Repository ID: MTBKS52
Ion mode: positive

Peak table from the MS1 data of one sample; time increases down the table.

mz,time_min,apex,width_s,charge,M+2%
614.581,15.94,3.6e1,5,-,-
647.637,15.94,3.0e1,15,-,-
496.491,15.94,2.8e1,2,-,-
547.499,15.94,2.6e1,6,-,-
338.346,15.94,2.6e1,6,-,-
484.490,15.94,2.4e1,5,-,-
728.709,15.94,2.2e1,4,-,-
640.578,15.94,2.2e1,5,-,-
398.291,15.94,1.4e1,5,-,-
105.956,15.94,1.1e1,7,-,-
638.662,15.95,5.1e1,13,-,-
510.502,15.95,4.6e1,17,-,-
442.328,15.95,3.0e1,5,-,-
486.515,15.95,1.4e1,7,-,-
504.450,15.96,1.9e1,8,-,-
136.024,15.96,1.9e1,9,-,-
736.706,15.96,1.2e1,6,-,-
624.642,15.97,5.0e1,10,-,-
628.590,15.97,3.1e1,5,-,-
612.541,15.97,2.7e1,4,1,-
677.680,15.97,2.4e1,5,-,-
532.499,15.97,2.3e1,3,-,-
680.691,15.97,2.3e1,5,-,-
654.671,15.97,2.2e1,4,-,-
744.735,15.97,1.8e1,4,-,-
185.116,15.97,1.6e1,4,-,-
610.633,15.97,5.0e1,17,-,-
588.545,15.97,4.8e1,10,-,-
664.675,15.97,4.7e1,14,-,-
619.593,15.97,3.6e1,6,-,-
603.581,15.97,3.2e1,3,-,-
639.669,15.97,2.8e1,4,-,-
509.491,15.97,2.5e1,8,-,-
100.011,15.97,2.2e1,12,-,-
558.510,15.97,2.0e1,4,-,-
398.300,15.97,1.9e1,7,-,-
625.654,15.97,1.8e1,4,-,-
559.503,15.97,1.7e1,9,-,-
655.612,15.97,1.3e1,5,-,-
186.154,15.97,1.2e1,8,-,-
507.269,15.97,1.1e1,4,-,-
171.151,15.97,1.0e1,5,-,-
540.554,15.98,5.1e1,12,-,-
524.510,15.98,4.9e1,5,-,-
637.638,15.98,3.2e1,14,-,-
496.482,15.98,3.0e1,6,-,-
520.484,15.98,2.9e1,9,-,-
645.615,15.98,2.6e1,12,-,-
529.369,15.98,2.1e1,6,-,-
693.703,15.98,1.9e1,4,-,-
544.484,15.98,1.8e1,5,-,-
170.098,15.98,1.3e1,5,-,-
553.552,15.99,4.1e1,15,-,-
672.649,15.99,3.8e1,14,-,-
633.619,15.99,3.3e1,10,-,-
614.563,15.99,3.0e1,2,-,-
513.519,15.99,1.3e1,3,-,-
574.533,16.00,4.2e1,4,-,-
182.968,16.00,4.1e1,4,-,-
526.539,16.00,3.4e1,9,-,-
586.535,16.00,3.2e1,7,-,-
146.981,16.00,3.0e1,12,-,-
145.959,16.00,2.7e1,7,-,-
706.729,16.00,1.8e1,8,-,-
528.539,16.00,1.6e1,4,-,-
660.639,16.01,5.2e1,8,-,-
595.605,16.01,3.8e1,13,-,-
534.514,16.01,3.6e1,4,-,-
539.532,16.01,3.4e1,8,-,-
690.685,16.01,2.9e1,4,-,-
226.952,16.01,2.7e1,3,-,-
572.524,16.01,2.5e1,6,-,-
527.540,16.01,2.4e1,15,-,-
573.402,16.01,1.8e1,4,-,-
507.470,16.01,1.6e1,5,-,-
536.525,16.02,5.1e1,10,-,-
621.621,16.02,3.7e1,10,-,-
565.550,16.02,3.3e1,6,-,-
631.607,16.02,2.8e1,14,-,-
541.555,16.02,2.5e1,4,-,-
716.721,16.02,1.8e1,5,-,-
367.285,16.02,1.4e1,4,-,-
660.652,16.02,4.3e1,7,-,-
656.627,16.02,3.5e1,6,1,-
686.664,16.02,3.5e1,13,1,-
537.522,16.02,3.2e1,5,-,-
494.477,16.02,2.6e1,9,-,-
927.266,16.02,2.0e1,4,-,-
140.960,16.02,1.4e1,11,-,-
406.325,16.02,1.4e1,5,-,-
758.763,16.02,1.3e1,6,-,-
540.559,16.03,5.1e1,13,-,-
619.607,16.03,3.2e1,4,-,-
551.538,16.03,3.2e1,5,-,-
643.597,16.03,1.9e1,6,-,-
615.569,16.03,1.8e1,5,-,-
102.092,16.03,1.7e1,2,-,-
245.890,16.03,1.1e1,6,-,-
676.681,16.04,4.1e1,7,-,-
512.524,16.04,3.4e1,6,-,-
583.600,16.04,3.1e1,13,-,-
678.701,16.04,2.9e1,6,-,-
521.479,16.04,1.7e1,5,-,-
185.115,16.04,1.3e1,4,-,-
617.416,16.04,1.2e1,4,-,-
702.691,16.05,3.5e1,7,-,-
555.572,16.05,3.1e1,29,-,-
651.659,16.05,3.0e1,8,-,-
611.629,16.05,2.9e1,4,-,-
265.964,16.05,2.4e1,6,-,-
547.510,16.05,2.3e1,6,-,-
532.484,16.05,2.1e1,8,-,-
572.508,16.05,1.6e1,4,-,-
662.661,16.06,5.2e1,47,-,-
510.507,16.06,3.6e1,3,-,-
563.540,16.06,3.5e1,5,-,-
560.518,16.06,3.4e1,9,-,-
537.517,16.06,2.8e1,4,-,-
639.669,16.06,2.3e1,5,-,-
615.558,16.06,2.3e1,4,-,-
182.192,16.06,2.0e1,25,-,-
485.340,16.06,2.0e1,6,-,-
573.519,16.06,1.9e1,2,-,-
691.697,16.06,1.8e1,10,-,-
567.569,16.07,3.9e1,30,-,-
652.667,16.07,3.8e1,8,-,-
141.965,16.07,3.1e1,5,-,-
642.597,16.07,2.6e1,2,-,-
546.509,16.07,2.3e1,3,-,-
625.630,16.07,2.2e1,5,-,-
101.009,16.07,1.2e1,4,-,-
558.500,16.08,2.5e1,5,-,-
518.472,16.08,1.9e1,7,-,-
124.091,16.08,1.5e1,4,-,-
567.366,16.08,1.1e1,4,-,-
636.648,16.08,4.9e1,5,-,-
666.688,16.08,3.9e1,13,-,-
688.668,16.08,3.6e1,4,-,-
626.637,16.08,3.3e1,5,-,-
682.631,16.08,2.0e1,5,-,-
559.504,16.08,1.6e1,5,-,-
112.090,16.08,1.1e1,4,-,-
674.662,16.09,4.7e1,16,-,-
672.647,16.09,3.5e1,7,-,-
589.542,16.09,2.8e1,7,-,-
223.993,16.09,2.3e1,10,-,-
657.617,16.09,1.7e1,6,-,-
497.493,16.09,1.5e1,6,-,-
443.328,16.09,1.5e1,7,-,-
637.647,16.10,3.5e1,7,-,-
597.622,16.10,2.9e1,4,-,-
587.531,16.10,2.7e1,7,-,-
158.968,16.10,2.4e1,2,-,-
575.537,16.10,2.3e1,8,-,-
535.504,16.10,2.3e1,4,-,-
509.495,16.10,1.8e1,10,-,-
527.556,16.10,1.4e1,4,-,-
359.239,16.10,1.2e1,5,-,-
630.597,16.11,5.0e1,35,-,-
579.571,16.11,4.4e1,10,-,-
510.499,16.11,4.2e1,7,-,-
607.600,16.11,4.0e1,13,-,-
534.505,16.11,3.8e1,11,-,-
649.644,16.11,3.5e1,6,-,-
600.556,16.11,3.3e1,16,-,-
635.641,16.11,3.2e1,5,-,-
692.714,16.11,3.0e1,7,1,-
716.708,16.11,2.7e1,6,-,-
229.143,16.11,2.6e1,13,-,-
484.491,16.11,2.3e1,4,-,-
621.459,16.11,2.2e1,7,-,-
145.954,16.11,1.9e1,10,-,-
698.672,16.11,1.8e1,6,-,-
687.670,16.11,1.5e1,3,-,-
495.467,16.11,1.2e1,5,-,-
591.569,16.12,4.3e1,10,-,-
553.555,16.13,3.7e1,7,-,-
520.495,16.13,3.0e1,8,-,-
614.569,16.13,2.9e1,8,-,-
561.519,16.13,2.8e1,12,-,-
102.127,16.13,1.8e1,8,-,-
171.153,16.13,1.3e1,5,-,-
571.493,16.13,1.1e1,2,-,-
453.786,16.13,1.0e1,4,-,-
413.283,16.13,3.4e1,7,-,-
714.699,16.13,2.6e1,8,-,-
675.664,16.13,2.4e1,8,-,-
549.515,16.13,2.3e1,5,-,-
521.490,16.13,1.8e1,5,-,-
676.668,16.14,4.5e1,4,-,-
690.693,16.14,3.6e1,10,-,-
512.516,16.14,3.5e1,3,-,-
635.630,16.14,3.4e1,12,-,-
633.619,16.14,3.4e1,4,-,-
642.602,16.14,2.9e1,8,-,-
661.657,16.14,2.8e1,4,-,-
700.679,16.14,2.6e1,6,-,-
628.587,16.14,2.5e1,5,-,-
158.962,16.14,2.4e1,3,-,-
170.102,16.14,1.6e1,4,-,-
